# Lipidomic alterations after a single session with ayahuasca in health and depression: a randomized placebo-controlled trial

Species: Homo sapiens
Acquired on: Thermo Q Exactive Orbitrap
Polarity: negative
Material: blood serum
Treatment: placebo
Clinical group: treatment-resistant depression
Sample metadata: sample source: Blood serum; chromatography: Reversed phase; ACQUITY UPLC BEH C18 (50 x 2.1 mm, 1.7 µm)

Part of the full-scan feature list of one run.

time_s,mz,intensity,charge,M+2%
327,392.265,1.9e5,-,-
327,496.313,1.4e5,1,-
327,265.148,1.2e5,-,-
327,229.108,1.1e5,-,-
327,547.311,9.9e4,-,-
327,585.510,9.8e4,-,-
327,510.329,7.9e4,-,-
327,431.228,7.4e4,-,-
327,245.103,7.3e4,-,-
327,433.208,7.2e4,-,-
327,213.113,6.9e4,-,-
327,459.260,6.7e4,-,-
328,389.501,1.7e5,-,-
328,245.997,1.5e5,-,-
328,401.218,1.2e5,-,-
328,257.240,1.1e5,-,-
328,221.999,1.0e5,-,-
328,418.913,9.8e4,-,-
328,319.034,9.8e4,-,-
328,249.150,9.2e4,-,-
328,229.045,8.8e4,-,-
328,543.230,8.6e4,-,-
328,300.263,7.9e4,-,-
328,550.840,7.7e4,-,-
328,257.103,7.6e4,-,-
328,197.118,7.4e4,-,-
328,298.247,6.8e4,-,-
328,305.161,6.8e4,-,-
328,172.106,6.6e4,-,-
328,167.071,6.1e4,-,-
329,331.176,1.1e5,-,-
329,403.197,9.2e4,-,-
329,126.987,8.8e4,-,-
329,492.247,8.5e4,-,-
329,218.963,7.9e4,-,-
329,327.254,7.6e4,-,-
329,225.113,7.5e4,-,-
329,184.098,6.9e4,-,-
329,290.906,6.8e4,-,-
329,508.813,6.4e4,-,-
329,259.119,9.1e4,-,-
329,253.144,7.0e4,-,-
329,156.951,6.6e4,-,-
330,127.997,8.5e4,-,-
330,315.181,6.9e4,-,-
330,183.033,6.4e4,-,-
330,189.007,6.1e4,-,-
331,270.252,9.6e4,-,-
331,211.931,6.7e4,-,-
332,216.989,1.3e5,-,-
332,219.999,1.1e5,-,-
332,285.207,8.4e4,-,-
332,391.316,8.3e4,-,-
332,423.385,7.8e4,-,-
332,230.028,6.9e4,-,-
333,216.985,7.8e4,-,-
333,568.949,7.1e4,-,-
333,122.025,6.3e4,-,-
333,141.008,6.2e4,-,-
334,146.960,9.2e4,-,-
334,369.301,7.4e4,-,-
334,217.014,2.8e5,-,-
334,139.023,9.2e4,-,-
334,125.043,6.9e4,-,-
335,274.962,7.8e4,-,-
335,344.999,6.8e4,-,-
335,469.311,6.5e4,-,-
335,226.145,6.1e4,-,-
336,213.114,7.7e4,-,-
336,381.033,6.3e4,-,-
336,301.129,6.1e4,-,-
337,216.916,1.2e5,-,-
337,234.929,6.2e4,-,-
337,116.080,6.2e4,-,-
337,413.220,6.2e4,-,-
337,352.949,6.0e4,-,-
338,275.026,8.3e4,-,-
338,261.134,6.8e4,-,-
338,572.805,6.0e4,-,-
339,490.873,7.4e4,-,-
340,407.265,9.3e4,-,-
340,457.998,9.0e4,-,-
340,301.166,8.5e4,-,-
340,389.182,6.9e4,-,-
340,183.005,7.7e4,-,-
340,229.144,7.1e4,-,-
341,131.061,7.5e4,-,-
341,406.936,6.9e4,-,-
341,123.056,6.2e4,-,-
341,332.884,6.2e4,-,-
342,146.971,9.5e4,-,-
342,117.056,8.7e4,-,-
342,286.951,6.6e4,-,-
342,128.005,6.6e4,-,-
342,172.106,6.1e4,-,-
343,217.017,1.2e5,-,-
343,141.011,2.4e5,-,-
343,221.999,1.1e5,-,-
343,415.307,1.0e5,-,-
343,188.972,7.9e4,-,-
343,472.916,6.1e4,-,-
344,430.835,1.1e5,-,-
344,356.977,8.4e4,-,-
344,318.037,7.9e4,-,-
344,313.239,6.7e4,-,-
345,146.960,1.1e5,-,-
345,251.148,8.8e4,-,-
346,381.337,9.8e4,-,-
346,189.007,7.1e4,-,-
346,371.171,6.9e4,-,-
346,479.323,6.8e4,-,-
346,261.134,6.3e4,-,-
346,211.931,6.2e4,-,-
346,217.090,1.1e5,-,-
346,237.950,6.2e4,-,-
347,433.955,1.1e5,-,-
347,376.891,7.6e4,-,-
348,153.092,6.9e4,-,-
348,254.907,6.0e4,-,-
348,141.011,2.4e5,-,-
348,140.973,1.3e5,-,-
348,442.980,1.2e5,-,-
348,361.187,8.5e4,-,-
348,391.316,6.9e4,-,-
348,301.129,6.4e4,-,-
348,468.837,6.0e4,-,-
349,424.856,7.3e4,-,-
349,597.218,6.9e4,-,-
350,136.863,7.6e4,-,-
350,215.165,6.9e4,-,-
350,459.260,6.4e4,-,-
350,142.910,6.1e4,-,-
350,298.247,6.1e4,-,-
351,241.181,9.2e4,-,-
351,355.011,9.1e4,-,-
351,216.916,1.2e5,-,-
351,391.306,7.0e4,-,-
351,161.046,6.3e4,-,-
353,140.913,1.2e5,-,-
353,313.165,8.9e4,-,-
353,186.114,8.7e4,-,-
353,347.878,8.2e4,-,-
353,217.108,6.8e4,-,-
353,445.243,6.2e4,-,-
353,301.078,6.1e4,-,-
354,375.166,7.6e4,-,-
354,413.221,7.0e4,-,-
354,127.076,6.3e4,-,-
354,147.013,6.3e4,-,-
355,300.263,6.2e4,-,-
356,285.207,8.6e4,-,-
356,418.913,7.5e4,-,-
356,283.192,7.3e4,-,-
356,406.936,7.3e4,-,-
356,294.179,6.6e4,-,-
357,226.145,6.7e4,-,-
357,343.037,6.4e4,-,-
358,216.919,1.5e5,-,-
358,490.873,9.1e4,-,-
358,541.323,7.3e4,-,-
359,216.992,3.3e5,-,-
359,141.011,2.5e5,-,-
359,157.035,7.8e4,-,-
359,387.203,6.7e4,-,-
359,189.007,6.2e4,-,-
359,149.009,6.1e4,-,-
359,227.093,6.0e4,-,-
360,146.960,1.2e5,-,-
360,125.043,7.7e4,-,-
360,140.973,1.1e5,-,-
361,415.307,1.5e5,-,-
361,259.155,8.6e4,-,-
361,217.021,7.1e4,-,-
361,213.077,6.2e4,-,-
362,467.286,1.8e5,-,-
362,249.150,7.3e4,-,-
362,298.156,6.0e4,-,-
363,223.028,6.1e4,-,-
363,378.985,8.5e4,-,-
363,234.929,7.1e4,-,-
363,169.017,6.0e4,-,-
364,140.986,8.7e4,-,-
364,161.046,7.7e4,-,-
364,327.254,6.6e4,-,-
364,465.352,6.1e4,-,-
365,125.900,1.1e5,-,-
365,309.280,8.9e4,-,-
365,142.910,6.6e4,-,-
365,352.949,6.5e4,-,-
365,182.989,6.5e4,-,-
365,169.123,6.3e4,-,-
365,344.999,8.8e4,-,-
366,141.063,1.2e5,-,-
366,318.037,7.3e4,-,-
367,136.863,1.1e5,-,-
367,424.856,7.7e4,-,-
367,361.187,6.6e4,-,-
368,141.011,2.3e5,-,-
368,218.963,8.7e4,-,-
368,129.019,8.5e4,-,-
368,391.316,8.2e4,-,-
368,356.977,8.2e4,-,-
368,237.951,7.0e4,-,-
369,229.045,8.3e4,-,-
369,213.077,6.8e4,-,-
369,290.906,6.7e4,-,-
369,157.994,6.1e4,-,-
370,604.362,8.3e4,-,-
370,136.017,6.5e4,-,-
371,175.098,8.8e4,-,-
371,253.144,8.6e4,-,-
371,300.263,8.2e4,-,-
371,412.874,7.7e4,-,-
371,418.913,7.4e4,-,-
371,336.952,8.1e4,-,-
371,167.071,7.2e4,-,-
371,316.925,6.4e4,-,-
371,113.024,6.3e4,-,-
371,543.229,6.0e4,-,-
372,153.092,6.8e4,-,-
372,220.011,6.0e4,-,-
373,146.960,1.2e5,-,-
373,336.894,8.8e4,-,-
373,413.220,6.4e4,-,-
373,415.198,6.4e4,-,-
373,146.918,6.2e4,-,-
373,343.176,6.1e4,-,-
373,345.192,6.1e4,-,-
374,305.161,7.2e4,-,-
374,472.917,6.5e4,-,-
374,141.011,2.4e5,-,-
375,301.011,1.1e5,-,-
375,255.124,7.7e4,-,-
375,372.866,7.7e4,-,-
375,469.311,7.2e4,-,-
375,127.997,6.9e4,-,-
375,479.323,6.4e4,-,-
376,329.161,9.5e4,-,-
376,217.108,7.3e4,-,-
376,475.254,6.3e4,-,-
377,217.014,3.1e5,-,-
377,300.081,8.9e4,-,-
377,141.026,8.0e4,-,-
377,359.208,7.5e4,-,-
377,193.087,6.4e4,-,-
377,345.155,7.0e4,-,-
378,217.088,1.4e5,-,-
378,141.061,1.3e5,-,-
379,403.307,2.4e5,1,-
379,352.949,8.3e4,-,-
379,229.144,7.3e4,-,-
379,257.176,6.2e4,-,-
379,131.061,7.2e4,-,-
379,189.007,6.6e4,-,-
380,371.170,7.1e4,-,-
380,445.243,6.7e4,-,-
380,127.076,6.6e4,-,-
380,172.106,6.4e4,-,-
381,554.346,2.9e5,1,-
381,141.011,2.4e5,-,-
382,294.179,6.5e4,-,-
383,217.017,1.1e5,-,-
383,301.129,6.7e4,-,-
383,327.254,8.1e4,-,-
384,442.866,8.0e4,-,-
385,290.169,6.2e4,-,-
386,216.920,1.0e5,-,-
386,194.928,9.3e4,-,-
386,286.951,6.2e4,-,-
386,550.840,7.7e4,-,-
388,431.228,7.6e4,-,-
388,289.129,6.0e4,-,-
388,465.280,1.2e5,-,-
388,817.579,9.6e4,-,-
388,569.223,9.3e4,-,-
388,490.873,7.5e4,-,-
389,134.865,1.7e5,-,-
389,614.984,1.0e5,-,-
389,457.998,9.0e4,-,-
389,139.023,8.2e4,-,-
389,415.234,8.2e4,-,-
389,153.092,7.7e4,-,-
389,407.265,7.5e4,-,-
389,256.958,6.6e4,-,-
389,543.230,6.4e4,-,-
389,123.056,6.4e4,-,-
389,345.228,6.2e4,-,-
389,223.798,6.0e4,-,-
389,283.192,6.0e4,-,-
390,547.311,1.1e5,-,-
390,197.118,8.1e4,-,-
390,591.280,6.8e4,-,-
390,341.196,6.2e4,-,-
391,316.925,7.4e4,-,-
391,472.917,6.4e4,-,-
391,365.889,9.9e4,-,-
391,216.985,6.3e4,-,-
391,197.082,6.2e4,-,-
392,216.992,3.2e5,-,-
392,227.092,7.3e4,-,-
392,285.207,7.3e4,-,-
392,131.061,6.7e4,-,-
392,597.218,6.4e4,-,-
393,172.106,6.4e4,-,-
394,216.920,9.6e4,-,-
394,184.098,6.3e4,-,-
394,358.946,6.0e4,-,-
394,470.260,1.0e5,-,-
394,465.335,9.9e4,-,-
394,391.316,8.7e4,-,-
395,217.014,2.8e5,-,-
396,249.150,7.4e4,-,-
397,216.994,2.9e5,-,-
397,197.963,1.6e5,-,-
397,286.951,6.4e4,-,-
397,222.976,6.2e4,-,-
397,231.087,6.0e4,-,-
397,125.900,9.8e4,-,-
397,173.045,7.7e4,-,-
397,157.036,6.5e4,-,-
398,188.898,1.8e5,-,-
398,469.885,1.3e5,-,-
398,213.016,7.2e4,-,-
398,459.261,6.4e4,-,-
398,405.213,6.1e4,-,-
399,146.972,1.3e5,-,-
399,361.012,6.9e4,-,-
399,345.155,6.5e4,-,-
400,216.989,1.3e5,-,-
400,161.046,1.1e5,-,-
400,217.108,7.5e4,-,-
400,213.113,7.3e4,-,-
400,203.093,6.5e4,-,-
400,364.928,9.3e4,-,-
400,182.989,7.3e4,-,-
400,343.176,7.1e4,-,-
401,373.898,1.6e5,-,-
401,163.040,1.0e5,-,-
401,522.239,7.5e4,-,-
401,508.357,6.8e4,-,-
401,343.037,6.2e4,-,-
402,183.005,6.9e4,-,-
402,371.171,6.0e4,-,-
402,313.165,9.9e4,-,-
402,298.156,6.0e4,-,-
403,229.144,8.0e4,-,-
403,111.045,6.1e4,-,-
404,625.237,7.2e4,-,-
404,225.149,6.4e4,-,-
404,311.296,6.0e4,-,-
405,147.963,1.5e5,-,-
405,457.998,8.9e4,-,-
405,431.229,8.8e4,-,-
405,423.384,7.7e4,-,-
405,117.019,6.3e4,-,-
405,406.937,6.2e4,-,-
405,320.997,6.2e4,-,-
405,230.028,6.2e4,-,-
405,305.161,6.1e4,-,-
405,153.092,6.0e4,-,-
405,148.970,2.5e5,-,-
405,146.960,1.1e5,-,-
405,131.061,6.6e4,-,-
405,188.011,6.4e4,-,-
405,189.007,6.4e4,-,-
405,333.156,6.4e4,-,-
406,141.011,2.4e5,-,-
406,327.254,7.2e4,-,-
407,301.078,7.3e4,-,-
408,209.969,3.8e5,-,-
408,132.868,2.7e5,-,-
408,357.192,1.1e5,-,-
408,319.034,8.0e4,-,-
408,403.197,7.7e4,-,-
408,113.024,6.7e4,-,-
408,154.015,6.5e4,-,-
408,817.579,9.9e4,-,-
408,224.023,9.0e4,-,-
409,469.311,8.8e4,-,-
409,165.041,8.6e4,-,-
409,428.915,6.3e4,-,-
410,572.804,8.7e4,-,-
410,372.866,7.7e4,-,-
410,301.011,7.4e4,-,-
411,352.949,7.7e4,-,-
411,356.977,7.4e4,-,-
411,619.300,6.2e4,-,-
411,142.910,8.5e4,-,-
411,136.017,6.3e4,-,-
412,145.087,9.7e4,-,-
412,231.087,6.5e4,-,-
412,214.190,6.3e4,-,-
412,412.874,6.2e4,-,-
412,227.092,6.1e4,-,-
413,183.005,8.6e4,-,-
413,223.798,8.0e4,-,-
414,393.905,9.7e4,-,-
414,385.971,1.1e5,-,-
414,508.813,7.3e4,-,-
414,127.076,6.4e4,-,-
